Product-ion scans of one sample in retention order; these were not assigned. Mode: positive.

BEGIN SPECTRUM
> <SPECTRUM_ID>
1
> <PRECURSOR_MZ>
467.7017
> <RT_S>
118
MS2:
114.0410 / 3;
140.0748 / 2;
158.0820 / 3;
160.0437 / 8;
202.0380 / 4;
204.0990 / 6;
217.0656 / 6;
220.0583 / 3;
221.1266 / 9;
246.1236 / 6;
263.1481 / 26;
335.1025 / 5;
336.1204 / 3;
379.1658 / 8;
379.6705 / 5;
388.1903 / 3;
407.1906 / 12;
419.7001 / 2;
458.6894 / 100;
459.1926 / 69;
459.6896 / 11;
460.1890 / 4;
467.6989 / 3
END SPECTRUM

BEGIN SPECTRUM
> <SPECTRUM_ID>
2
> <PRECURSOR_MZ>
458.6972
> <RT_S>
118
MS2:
160.0438 / 36;
202.1561 / 4;
204.1115 / 12;
219.8484 / 6;
222.1864 / 5;
223.9275 / 8;
227.0393 / 11;
228.1136 / 14;
239.0952 / 14;
246.1214 / 6;
246.1735 / 17;
248.1221 / 22;
263.1516 / 55;
264.1487 / 9;
289.0677 / 10;
311.9200 / 9;
326.8779 / 10;
335.1050 / 11;
336.1200 / 11;
356.0987 / 16;
362.0346 / 9;
379.6829 / 16;
385.1906 / 18;
391.1681 / 19;
396.9117 / 25;
398.9067 / 9;
407.1863 / 32;
410.9441 / 14;
411.4144 / 4;
415.2151 / 10;
420.2046 / 15;
424.9597 / 10;
425.1785 / 11;
425.2075 / 23;
451.6953 / 17;
458.6985 / 100
END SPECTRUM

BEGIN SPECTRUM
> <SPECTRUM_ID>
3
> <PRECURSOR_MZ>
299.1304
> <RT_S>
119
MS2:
76.0398 / 7;
98.0569 / 6;
114.0386 / 9;
127.0551 / 7;
140.0688 / 5;
145.0678 / 5;
160.0424 / 100;
161.0457 / 6;
162.0453 / 9;
176.0660 / 13;
181.0932 / 6;
185.0621 / 7;
186.0907 / 18;
187.0815 / 7;
203.1167 / 6;
204.1058 / 4;
212.8505 / 7;
219.1354 / 6;
220.1068 / 11;
221.1340 / 9;
246.1186 / 18;
247.1265 / 9;
247.2440 / 6;
262.7326 / 7;
263.1437 / 59;
264.1399 / 6;
283.1747 / 5;
283.2629 / 6;
286.1093 / 3;
287.1197 / 6
END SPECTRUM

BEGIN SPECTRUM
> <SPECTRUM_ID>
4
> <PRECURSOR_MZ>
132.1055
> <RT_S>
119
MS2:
86.0979 / 78;
113.0290 / 13;
132.1033 / 100
END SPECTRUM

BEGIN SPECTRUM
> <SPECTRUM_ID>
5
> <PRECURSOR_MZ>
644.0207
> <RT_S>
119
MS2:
265.9406 / 85;
377.9273 / 65;
415.2285 / 51;
440.8380 / 54;
492.8187 / 57;
526.5873 / 87;
531.0283 / 78;
543.1581 / 100;
586.6753 / 29;
587.0234 / 86;
601.0538 / 57;
630.7439 / 19;
635.2009 / 86;
642.4958 / 51
END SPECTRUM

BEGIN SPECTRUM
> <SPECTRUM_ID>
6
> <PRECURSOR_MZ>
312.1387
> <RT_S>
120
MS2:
86.0612 / 2;
91.0562 / 21;
99.0454 / 5;
112.0753 / 3;
114.0379 / 10;
122.0604 / 10;
123.0643 / 2;
140.0711 / 13;
141.0733 / 4;
158.0828 / 13;
160.0439 / 88;
161.0456 / 7;
162.0396 / 3;
176.0704 / 5;
176.0924 / 14;
186.0864 / 5;
189.0701 / 2;
203.0860 / 2;
204.1003 / 14;
213.1057 / 4;
217.0650 / 13;
220.0393 / 4;
221.1239 / 10;
246.1210 / 13;
248.0932 / 3;
263.1471 / 100;
264.1475 / 9;
292.1414 / 2;
306.1295 / 15;
306.7971 / 4;
312.1349 / 5
END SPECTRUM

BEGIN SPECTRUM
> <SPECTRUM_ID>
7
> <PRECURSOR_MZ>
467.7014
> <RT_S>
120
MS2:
140.0736 / 5;
158.0839 / 5;
160.0440 / 12;
176.0716 / 4;
186.0880 / 4;
198.0801 / 3;
202.0323 / 3;
203.1185 / 3;
204.1008 / 6;
217.0652 / 16;
220.0499 / 12;
221.1227 / 8;
230.0972 / 3;
246.1185 / 16;
247.1212 / 2;
263.1466 / 60;
264.1491 / 5;
265.1558 / 3;
302.1252 / 3;
321.1522 / 3;
335.1016 / 4;
347.1450 / 3;
365.1671 / 4;
379.1807 / 10;
383.1844 / 3;
388.1705 / 5;
390.1632 / 4;
407.1874 / 17;
408.1847 / 3;
425.2034 / 8;
449.6966 / 3;
450.2054 / 4;
458.6895 / 100;
459.1919 / 70;
459.6937 / 9;
460.1878 / 6
END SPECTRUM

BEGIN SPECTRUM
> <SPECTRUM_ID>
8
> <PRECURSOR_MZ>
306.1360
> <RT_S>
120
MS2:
87.0323 / 3;
91.0553 / 60;
117.0896 / 37;
119.0445 / 7;
144.9413 / 21;
148.0791 / 34;
152.0686 / 21;
154.0362 / 21;
160.0478 / 37;
165.0766 / 26;
176.0918 / 61;
179.1086 / 29;
186.0931 / 49;
198.9974 / 26;
200.0652 / 18;
211.0709 / 11;
217.9806 / 20;
220.0469 / 27;
222.1263 / 28;
234.0218 / 4;
242.8934 / 21;
246.1194 / 53;
262.9675 / 27;
263.1459 / 100
END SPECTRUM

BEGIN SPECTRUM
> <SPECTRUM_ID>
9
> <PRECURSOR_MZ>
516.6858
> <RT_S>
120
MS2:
132.1027 / 19;
193.1369 / 12;
204.0947 / 18;
217.0691 / 13;
220.0481 / 16;
221.0380 / 8;
221.1283 / 13;
225.0644 / 11;
232.0472 / 4;
246.1140 / 15;
263.1499 / 17;
280.8549 / 11;
287.1594 / 11;
317.1266 / 2;
318.0941 / 9;
321.3623 / 3;
325.1287 / 11;
356.1310 / 19;
365.1654 / 12;
377.2784 / 10;
379.1694 / 19;
407.2055 / 12;
407.7229 / 3;
418.7359 / 3;
425.2130 / 9;
437.1351 / 10;
458.6885 / 100;
459.1824 / 32;
463.0006 / 4;
467.6913 / 26;
468.1846 / 12;
472.9906 / 3;
485.1460 / 14;
486.1602 / 20;
492.7772 / 10;
500.9268 / 12
END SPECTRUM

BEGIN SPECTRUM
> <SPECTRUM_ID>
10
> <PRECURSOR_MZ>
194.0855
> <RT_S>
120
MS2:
76.0436 / 100;
82.0933 / 9;
91.0519 / 16;
101.0376 / 12;
147.0022 / 16;
158.9673 / 17;
176.0756 / 21;
176.9874 / 15
END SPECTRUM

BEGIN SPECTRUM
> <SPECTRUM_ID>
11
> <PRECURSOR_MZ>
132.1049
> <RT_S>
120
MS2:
84.9155 / 8;
86.0965 / 23;
113.9725 / 12;
132.1032 / 100
END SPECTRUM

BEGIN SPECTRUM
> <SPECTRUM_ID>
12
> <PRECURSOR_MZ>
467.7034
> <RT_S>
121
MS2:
112.0915 / 3;
122.0575 / 4;
124.0766 / 4;
140.0714 / 6;
156.0558 / 4;
158.0813 / 10;
160.0442 / 13;
169.0713 / 4;
176.0926 / 10;
179.9931 / 3;
186.0905 / 3;
202.0340 / 4;
203.0861 / 4;
204.0972 / 5;
217.0636 / 14;
220.0489 / 10;
221.1245 / 16;
246.1190 / 30;
247.1175 / 6;
263.1485 / 81;
264.1460 / 5;
271.1003 / 4;
335.1069 / 6;
336.1042 / 4;
365.1638 / 3;
379.1685 / 14;
379.6689 / 3;
407.1914 / 29;
408.1864 / 7;
425.2033 / 8;
426.2099 / 5;
458.2368 / 3;
458.6898 / 100;
459.1954 / 36;
459.6896 / 21;
460.2001 / 15
END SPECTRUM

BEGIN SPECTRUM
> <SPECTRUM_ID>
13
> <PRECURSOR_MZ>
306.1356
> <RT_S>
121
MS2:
91.0566 / 13;
114.0408 / 23;
122.0611 / 42;
140.0715 / 18;
144.0651 / 8;
160.0406 / 38;
161.0475 / 33;
170.0909 / 21;
176.0909 / 41;
179.0980 / 7;
186.0834 / 9;
200.0748 / 6;
203.0819 / 21;
204.1000 / 22;
221.1264 / 19;
236.9914 / 10;
247.1280 / 18;
254.0087 / 20;
263.1458 / 100;
264.1429 / 4;
266.7883 / 8;
289.1904 / 12
END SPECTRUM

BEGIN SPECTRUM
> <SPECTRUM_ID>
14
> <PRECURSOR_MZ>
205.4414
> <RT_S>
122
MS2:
87.0431 / 5;
158.0872 / 40;
163.9366 / 30;
176.0910 / 100;
186.9674 / 31;
188.0287 / 32;
188.0700 / 59;
199.0258 / 20
END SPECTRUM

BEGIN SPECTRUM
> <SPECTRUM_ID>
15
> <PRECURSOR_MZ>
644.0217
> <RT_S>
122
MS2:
263.1570 / 13;
297.9952 / 23;
341.0080 / 15;
345.0491 / 14;
425.1910 / 12;
439.1165 / 16;
458.6912 / 19;
459.1894 / 15;
521.5892 / 20;
526.6285 / 5;
530.1120 / 16;
544.1185 / 14;
546.5776 / 16;
559.1996 / 21;
644.0224 / 100
END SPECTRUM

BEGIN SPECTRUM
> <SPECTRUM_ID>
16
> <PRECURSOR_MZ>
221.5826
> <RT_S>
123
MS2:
82.0263 / 16;
120.0442 / 37;
130.0490 / 64;
131.0505 / 24;
148.0500 / 100;
149.8095 / 11;
176.0544 / 42;
177.0618 / 18;
178.0663 / 21
END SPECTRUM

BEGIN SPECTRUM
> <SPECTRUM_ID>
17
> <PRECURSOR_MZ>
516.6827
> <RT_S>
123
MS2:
127.0406 / 9;
176.0821 / 13;
217.0585 / 18;
220.0439 / 15;
221.1263 / 5;
234.0381 / 9;
246.1095 / 8;
263.1507 / 33;
290.0224 / 8;
299.1434 / 6;
317.0793 / 8;
333.1369 / 6;
383.1742 / 5;
390.1620 / 8;
407.1912 / 10;
437.1798 / 9;
458.6933 / 100;
459.1770 / 24;
459.6830 / 7;
460.0398 / 2;
460.6932 / 8;
460.7893 / 3;
467.7104 / 5;
476.9810 / 8;
480.8968 / 8;
485.1545 / 10;
486.2450 / 6;
498.1042 / 5
END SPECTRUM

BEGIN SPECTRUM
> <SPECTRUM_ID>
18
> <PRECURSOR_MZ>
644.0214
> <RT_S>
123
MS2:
164.9136 / 21;
246.1243 / 22;
281.1088 / 19;
314.6579 / 13;
389.9297 / 19;
394.1248 / 10;
407.1808 / 5;
419.9700 / 16;
434.0818 / 13;
471.7445 / 26;
511.4318 / 12;
512.1218 / 23;
542.9152 / 9;
556.5834 / 28;
563.0228 / 8;
595.9974 / 14;
599.7700 / 19;
605.2288 / 16;
614.5985 / 8;
617.6350 / 3;
642.2986 / 19;
644.0128 / 100
END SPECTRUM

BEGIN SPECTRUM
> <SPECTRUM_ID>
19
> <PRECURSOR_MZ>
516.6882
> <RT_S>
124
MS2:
114.0349 / 15;
141.0648 / 14;
142.0984 / 15;
160.0411 / 12;
204.0955 / 24;
206.1023 / 2;
217.0765 / 14;
247.8605 / 6;
263.1492 / 14;
295.0939 / 10;
306.1686 / 9;
394.9298 / 6;
404.4901 / 15;
404.7590 / 16;
407.1944 / 16;
446.6737 / 17;
458.6892 / 100;
459.1976 / 53;
460.1850 / 12;
460.7067 / 15;
464.1632 / 3;
507.4967 / 13;
508.5031 / 12
END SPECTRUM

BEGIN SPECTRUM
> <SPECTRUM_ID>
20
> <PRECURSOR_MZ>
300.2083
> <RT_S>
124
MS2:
85.0640 / 5;
89.0621 / 21;
114.0340 / 16;
137.0994 / 17;
139.0719 / 16;
139.1138 / 26;
140.9815 / 4;
158.0800 / 18;
176.0604 / 15;
176.0892 / 12;
177.0931 / 15;
177.1272 / 10;
179.1100 / 15;
203.0575 / 34;
213.1296 / 14;
217.0670 / 23;
219.1438 / 23;
221.1317 / 14;
263.1479 / 20;
265.7864 / 11;
283.1468 / 22;
283.1803 / 100;
283.2474 / 17;
284.1687 / 13;
284.9279 / 3;
295.0868 / 12
END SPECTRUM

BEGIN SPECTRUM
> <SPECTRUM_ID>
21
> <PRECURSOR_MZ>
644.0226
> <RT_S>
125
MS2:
207.0403 / 20;
251.1140 / 17;
255.0611 / 12;
255.1082 / 18;
407.1962 / 11;
442.1581 / 19;
445.8627 / 16;
460.8028 / 10;
464.7531 / 12;
496.1935 / 19;
501.1595 / 11;
519.1660 / 12;
536.6353 / 17;
548.1940 / 20;
553.9291 / 8;
559.0094 / 12;
574.1109 / 14;
582.2596 / 14;
605.2594 / 19;
605.7188 / 2;
632.5776 / 5;
644.0178 / 100
END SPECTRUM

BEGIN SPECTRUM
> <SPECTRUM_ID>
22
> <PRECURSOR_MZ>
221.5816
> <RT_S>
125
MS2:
84.0458 / 7;
102.0516 / 6;
106.0407 / 7;
120.0473 / 18;
130.0529 / 52;
134.0533 / 6;
148.0547 / 100;
148.1193 / 2;
155.0597 / 5;
157.0564 / 8;
171.0688 / 7;
176.0575 / 33;
177.0652 / 8;
178.0783 / 15;
189.0483 / 7;
203.0840 / 6;
210.0652 / 6
END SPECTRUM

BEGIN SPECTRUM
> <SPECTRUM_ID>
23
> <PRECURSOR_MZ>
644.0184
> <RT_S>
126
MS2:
269.1205 / 12;
272.1794 / 22;
295.0968 / 12;
449.8904 / 13;
460.2029 / 4;
464.9424 / 7;
465.1337 / 12;
467.3953 / 5;
478.6753 / 12;
486.1257 / 15;
494.1647 / 3;
518.0191 / 12;
519.0012 / 11;
546.4586 / 7;
593.6388 / 14;
605.7569 / 22;
607.3470 / 6;
644.0125 / 100
END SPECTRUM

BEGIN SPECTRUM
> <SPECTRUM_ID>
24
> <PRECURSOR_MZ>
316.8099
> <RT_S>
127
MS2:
91.0559 / 19;
92.0580 / 4;
111.0454 / 2;
112.0788 / 5;
114.0374 / 8;
122.0604 / 8;
127.0436 / 2;
128.0571 / 3;
136.0774 / 3;
140.0718 / 10;
141.0755 / 4;
146.0793 / 3;
158.0823 / 4;
160.0450 / 46;
167.0922 / 3;
174.0723 / 3;
176.0946 / 10;
179.1005 / 5;
186.0858 / 4;
204.0976 / 17;
216.0824 / 3;
217.0656 / 17;
219.0512 / 3;
220.0420 / 4;
221.1242 / 29;
222.1270 / 3;
246.1194 / 28;
247.1251 / 8;
248.0914 / 9;
263.1464 / 100;
264.1502 / 15;
266.7831 / 3;
277.1061 / 3;
284.1214 / 4;
306.1299 / 12
END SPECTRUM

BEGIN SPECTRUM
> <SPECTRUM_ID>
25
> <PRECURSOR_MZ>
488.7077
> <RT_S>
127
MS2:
109.0286 / 60;
139.0561 / 40;
140.0833 / 49;
176.0995 / 64;
186.0839 / 36;
204.0920 / 50;
243.0744 / 51;
246.1217 / 89;
255.1239 / 40;
263.1465 / 58;
266.1787 / 9;
273.0133 / 32;
293.1777 / 25;
379.1807 / 42;
409.6794 / 100;
425.2178 / 39;
431.0641 / 35;
438.2070 / 38;
438.2362 / 44;
477.6759 / 45;
486.0524 / 28
END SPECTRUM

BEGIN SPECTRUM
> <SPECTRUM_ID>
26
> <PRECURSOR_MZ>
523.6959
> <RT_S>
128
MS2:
114.0381 / 17;
160.0778 / 17;
161.0477 / 24;
176.0870 / 15;
185.1065 / 9;
186.0901 / 12;
217.0647 / 7;
220.0438 / 12;
237.0044 / 14;
246.1251 / 16;
248.9182 / 19;
263.1381 / 81;
264.1439 / 4;
266.1024 / 10;
287.0205 / 13;
295.0992 / 35;
298.9967 / 12;
302.1293 / 32;
331.9506 / 13;
335.0973 / 12;
347.0310 / 13;
390.1508 / 14;
393.4105 / 12;
395.4849 / 18;
397.0034 / 15;
407.2023 / 18;
436.1889 / 10;
438.2082 / 12;
439.2238 / 13;
442.1392 / 15;
451.1766 / 14;
458.6830 / 100;
459.1939 / 11;
480.1020 / 5;
509.0854 / 9;
512.1791 / 16
END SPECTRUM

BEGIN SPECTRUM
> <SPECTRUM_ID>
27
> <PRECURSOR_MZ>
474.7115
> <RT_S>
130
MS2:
114.0391 / 7;
140.0728 / 11;
157.0765 / 5;
158.0859 / 5;
160.0437 / 44;
176.0784 / 4;
180.1087 / 5;
204.1012 / 15;
217.0640 / 13;
220.0469 / 10;
221.0457 / 5;
221.1284 / 18;
222.1370 / 8;
239.1207 / 6;
246.1216 / 26;
247.1163 / 5;
263.1456 / 95;
264.1556 / 13;
316.1412 / 5;
335.1116 / 11;
336.1086 / 8;
351.1620 / 11;
352.1617 / 11;
379.1863 / 7;
395.1896 / 10;
407.1883 / 20;
408.2098 / 5;
439.2139 / 23;
441.1629 / 5;
443.1780 / 5;
458.6925 / 100;
459.1921 / 63;
459.6837 / 17;
460.1899 / 9;
461.1962 / 6;
474.7128 / 24
END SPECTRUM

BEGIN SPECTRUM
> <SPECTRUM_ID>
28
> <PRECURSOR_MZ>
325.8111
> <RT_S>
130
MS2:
91.0556 / 42;
99.0440 / 40;
100.0822 / 31;
114.0381 / 20;
140.0719 / 20;
151.0527 / 25;
158.0774 / 31;
160.0414 / 17;
160.0836 / 19;
168.0782 / 40;
176.0901 / 31;
187.0866 / 20;
201.0351 / 33;
202.0485 / 15;
204.0955 / 14;
204.1331 / 29;
211.1398 / 15;
217.0591 / 17;
220.0515 / 29;
221.1262 / 57;
228.1147 / 16;
243.1095 / 17;
246.1159 / 22;
247.1321 / 30;
248.0760 / 12;
249.2328 / 10;
263.1485 / 100;
264.1458 / 19;
306.1445 / 33;
309.1214 / 15;
324.1572 / 19
END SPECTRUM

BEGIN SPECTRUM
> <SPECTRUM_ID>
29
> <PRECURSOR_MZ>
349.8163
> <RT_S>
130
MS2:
91.0597 / 13;
110.0594 / 18;
114.1370 / 19;
140.1225 / 12;
141.0572 / 20;
158.0782 / 20;
160.0455 / 98;
162.0341 / 18;
163.0877 / 17;
176.0914 / 24;
177.0872 / 18;
181.1043 / 19;
207.0892 / 20;
221.1259 / 47;
246.1176 / 20;
246.1344 / 25;
249.0973 / 16;
258.0837 / 17;
259.9421 / 13;
263.1450 / 100;
264.1598 / 14;
265.1529 / 22;
280.9217 / 18;
284.1160 / 20;
287.1278 / 12;
295.0985 / 6;
300.1228 / 17;
302.1351 / 18;
309.0753 / 9;
311.1489 / 17;
313.9886 / 13;
316.1098 / 9;
316.8096 / 48;
327.1396 / 14;
342.0566 / 11;
348.2524 / 10
END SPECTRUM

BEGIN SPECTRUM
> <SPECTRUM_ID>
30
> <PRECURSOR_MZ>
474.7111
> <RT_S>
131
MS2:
122.0617 / 3;
138.0553 / 3;
140.0713 / 7;
158.0784 / 4;
160.0442 / 11;
161.0494 / 3;
162.0405 / 6;
176.0926 / 4;
186.0910 / 6;
189.0684 / 7;
202.0341 / 3;
204.0977 / 12;
217.0611 / 12;
220.0495 / 4;
221.1250 / 17;
246.1202 / 13;
248.0864 / 7;
263.1480 / 100;
264.1488 / 14;
288.1291 / 3;
290.1245 / 4;
335.1081 / 7;
379.1706 / 8;
379.6813 / 5;
390.1594 / 3;
397.1924 / 3;
399.8358 / 3;
407.1888 / 8;
422.1708 / 3;
439.2132 / 23;
440.2186 / 3;
458.6887 / 71;
459.1902 / 40;
459.6890 / 21;
460.1858 / 7;
466.1823 / 3
END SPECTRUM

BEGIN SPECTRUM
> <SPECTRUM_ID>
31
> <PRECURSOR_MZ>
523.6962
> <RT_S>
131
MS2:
84.0445 / 17;
154.0882 / 18;
160.0458 / 29;
161.0440 / 25;
171.0570 / 17;
177.0801 / 14;
187.0959 / 14;
204.0994 / 18;
214.0842 / 19;
217.0665 / 19;
220.0382 / 15;
221.1275 / 22;
246.1211 / 51;
247.1613 / 15;
261.0477 / 15;
263.1452 / 100;
264.1456 / 19;
266.1019 / 15;
288.1339 / 14;
298.1375 / 18;
335.1227 / 27;
380.9554 / 18;
425.1451 / 19;
439.2294 / 39;
458.2011 / 19;
458.6848 / 81;
459.1902 / 33;
459.6951 / 31;
463.1236 / 20;
474.7005 / 86;
475.2163 / 47;
475.7219 / 15;
476.1851 / 19;
477.1743 / 18;
503.2001 / 16;
507.9974 / 16
END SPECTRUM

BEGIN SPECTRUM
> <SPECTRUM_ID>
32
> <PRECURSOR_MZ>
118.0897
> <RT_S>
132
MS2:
100.1147 / 11;
101.0820 / 10;
118.0859 / 100
END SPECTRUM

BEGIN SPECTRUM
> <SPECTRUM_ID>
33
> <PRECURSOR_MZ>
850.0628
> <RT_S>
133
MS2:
132.0998 / 10;
236.9590 / 13;
275.0994 / 16;
295.0928 / 39;
299.9276 / 8;
302.9305 / 10;
317.0693 / 9;
320.9412 / 14;
412.9391 / 9;
425.9810 / 10;
447.1859 / 10;
463.0850 / 12;
464.1351 / 19;
499.9099 / 15;
520.1215 / 7;
543.9477 / 10;
563.9658 / 11;
584.0792 / 15;
586.0753 / 12;
621.9899 / 7;
641.0114 / 12;
644.0007 / 7;
653.2909 / 10;
675.9727 / 20;
676.0240 / 8;
676.9706 / 6;
693.9865 / 11;
697.1223 / 9;
714.0914 / 8;
749.2672 / 12;
808.0034 / 100;
808.0559 / 31;
809.0112 / 34;
809.9877 / 14;
830.1018 / 10;
850.0584 / 47
END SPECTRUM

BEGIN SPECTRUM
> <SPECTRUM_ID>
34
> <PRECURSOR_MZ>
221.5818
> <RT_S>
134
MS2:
84.0479 / 3;
92.0515 / 2;
106.0425 / 5;
120.0442 / 8;
121.0481 / 2;
122.0514 / 2;
130.0502 / 17;
148.0524 / 100;
149.0531 / 3;
176.0582 / 36;
177.0659 / 11;
192.0652 / 2
END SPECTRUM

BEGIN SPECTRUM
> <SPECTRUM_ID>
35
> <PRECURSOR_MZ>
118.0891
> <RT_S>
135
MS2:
118.0652 / 28;
118.0871 / 100;
118.1216 / 27
END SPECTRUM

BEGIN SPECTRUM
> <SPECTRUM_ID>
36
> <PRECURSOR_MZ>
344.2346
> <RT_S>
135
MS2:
133.0860 / 23;
134.0956 / 9;
162.0574 / 6;
176.1001 / 8;
177.1159 / 19;
199.0008 / 7;
217.0579 / 9;
221.1416 / 8;
245.1466 / 10;
246.1315 / 5;
255.0487 / 7;
263.0577 / 5;
277.9464 / 6;
282.0687 / 10;
282.1320 / 7;
283.1743 / 5;
292.8713 / 7;
300.8611 / 4;
308.1310 / 9;
310.2372 / 12;
311.1854 / 8;
315.0441 / 5;
326.0199 / 5;
327.2032 / 100;
328.2094 / 22
END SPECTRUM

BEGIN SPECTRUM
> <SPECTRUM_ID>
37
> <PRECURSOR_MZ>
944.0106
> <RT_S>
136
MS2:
138.0579 / 13;
239.1167 / 14;
263.1265 / 19;
275.0951 / 18;
289.0712 / 16;
309.1261 / 15;
311.1413 / 17;
422.8790 / 25;
433.4784 / 15;
438.2110 / 18;
467.1478 / 16;
506.7788 / 11;
510.9075 / 18;
521.2929 / 21;
525.2408 / 10;
582.2695 / 12;
614.7736 / 9;
622.0384 / 13;
635.2787 / 14;
659.6512 / 13;
690.3185 / 14;
699.5975 / 15;
703.5544 / 16;
707.1645 / 10;
719.9164 / 13;
727.9808 / 18;
730.8322 / 16;
733.3023 / 18;
767.3260 / 9;
776.6731 / 20;
782.2756 / 27;
814.1062 / 16;
845.9025 / 11;
879.4240 / 12;
892.0698 / 15;
944.0001 / 100
END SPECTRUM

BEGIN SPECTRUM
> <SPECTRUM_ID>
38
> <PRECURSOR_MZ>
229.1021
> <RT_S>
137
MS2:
112.0786 / 27;
130.0893 / 20;
130.9694 / 33;
150.1655 / 7;
153.0849 / 33;
183.0984 / 100;
184.0956 / 25;
188.0828 / 18;
209.9411 / 30;
213.1527 / 23
END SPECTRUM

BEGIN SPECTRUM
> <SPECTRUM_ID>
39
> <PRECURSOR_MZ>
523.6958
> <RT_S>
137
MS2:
98.0642 / 23;
111.0681 / 17;
159.0895 / 21;
160.0161 / 16;
176.0959 / 19;
221.1274 / 39;
246.1124 / 17;
262.8175 / 20;
263.1568 / 14;
270.1259 / 18;
281.1193 / 23;
284.8697 / 20;
334.8145 / 19;
337.8970 / 23;
352.1626 / 9;
375.8899 / 27;
379.1655 / 9;
396.1824 / 11;
417.1626 / 13;
420.1913 / 17;
421.1806 / 13;
428.9230 / 22;
428.9792 / 13;
435.0009 / 8;
438.2025 / 12;
458.6910 / 73;
463.1948 / 19;
464.0427 / 7;
474.7054 / 100;
474.9797 / 6;
475.1931 / 14;
475.2206 / 19;
480.7624 / 7;
519.2600 / 17
END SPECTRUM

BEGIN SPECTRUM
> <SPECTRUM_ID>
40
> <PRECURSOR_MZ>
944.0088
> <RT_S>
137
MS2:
246.1351 / 20;
258.1177 / 29;
311.2601 / 19;
321.1745 / 15;
339.3286 / 5;
370.0673 / 15;
402.0271 / 27;
487.1490 / 18;
494.2234 / 18;
504.8879 / 14;
566.2355 / 7;
582.1133 / 24;
600.5796 / 18;
623.0200 / 8;
639.2572 / 17;
644.0056 / 7;
701.9727 / 18;
726.6591 / 17;
746.3990 / 5;
780.9918 / 24;
840.8768 / 25;
868.5527 / 16;
887.6907 / 20;
910.7155 / 16;
916.3762 / 11;
916.4139 / 16;
940.9897 / 15;
944.0101 / 100
END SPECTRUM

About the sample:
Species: Homo sapiens
Instrument: maXis
Preparation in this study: Extraction followed a lab SOP for saliva extraction; LC-MS/MS on a maXis instrument.
Study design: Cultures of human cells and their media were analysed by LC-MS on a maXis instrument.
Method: maXis
Material: cell culture
Project: Human cell cultures
